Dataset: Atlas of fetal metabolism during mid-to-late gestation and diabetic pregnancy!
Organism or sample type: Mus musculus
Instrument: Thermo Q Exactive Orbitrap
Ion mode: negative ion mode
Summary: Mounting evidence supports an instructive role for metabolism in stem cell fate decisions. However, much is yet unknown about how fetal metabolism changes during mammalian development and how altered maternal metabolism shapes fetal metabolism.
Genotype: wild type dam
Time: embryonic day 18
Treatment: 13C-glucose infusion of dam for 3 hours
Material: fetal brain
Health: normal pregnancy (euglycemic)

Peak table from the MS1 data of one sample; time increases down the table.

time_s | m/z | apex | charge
544 | 318.987 | 1.3e5 | -
544 | 179.044 | 1.2e5 | -
544 | 440.032 | 1.1e5 | -
544 | 300.977 | 1.1e5 | -
544 | 194.916 | 9.8e4 | -
544 | 302.969 | 8.6e4 | -
544 | 335.100 | 8.6e4 | -
544 | 523.996 | 8.4e4 | -
544 | 133.025 | 8.2e4 | -
544 | 433.940 | 8.1e4 | -
544 | 268.982 | 7.9e4 | -
544 | 175.945 | 7.9e4 | -
544 | 283.028 | 7.3e4 | -
544 | 601.135 | 7.1e4 | -
544 | 179.070 | 6.7e4 | -
544 | 547.166 | 6.6e4 | -
544 | 96.955 | 6.6e4 | -
544 | 137.939 | 6.5e4 | -
544 | 596.941 | 6.4e4 | -
544 | 379.927 | 5.8e4 | -
544 | 96.963 | 5.3e4 | -
544 | 234.912 | 4.7e4 | -
544 | 179.035 | 4.7e4 | -
544 | 447.069 | 4.5e4 | -
544 | 304.069 | 3.6e4 | -
547 | 264.038 | 2.0e5 | -
547 | 98.972 | 1.7e5 | -
547 | 158.924 | 1.7e5 | -
547 | 439.083 | 1.6e5 | -
547 | 455.923 | 1.5e5 | -
547 | 135.943 | 1.4e5 | -
547 | 225.060 | 1.2e5 | -
547 | 239.076 | 1.2e5 | -
547 | 135.036 | 1.2e5 | -
547 | 543.027 | 1.1e5 | -
547 | 133.975 | 1.0e5 | -
547 | 133.004 | 1.0e5 | -
547 | 252.923 | 9.9e4 | -
547 | 206.065 | 9.7e4 | -
547 | 362.994 | 9.6e4 | -
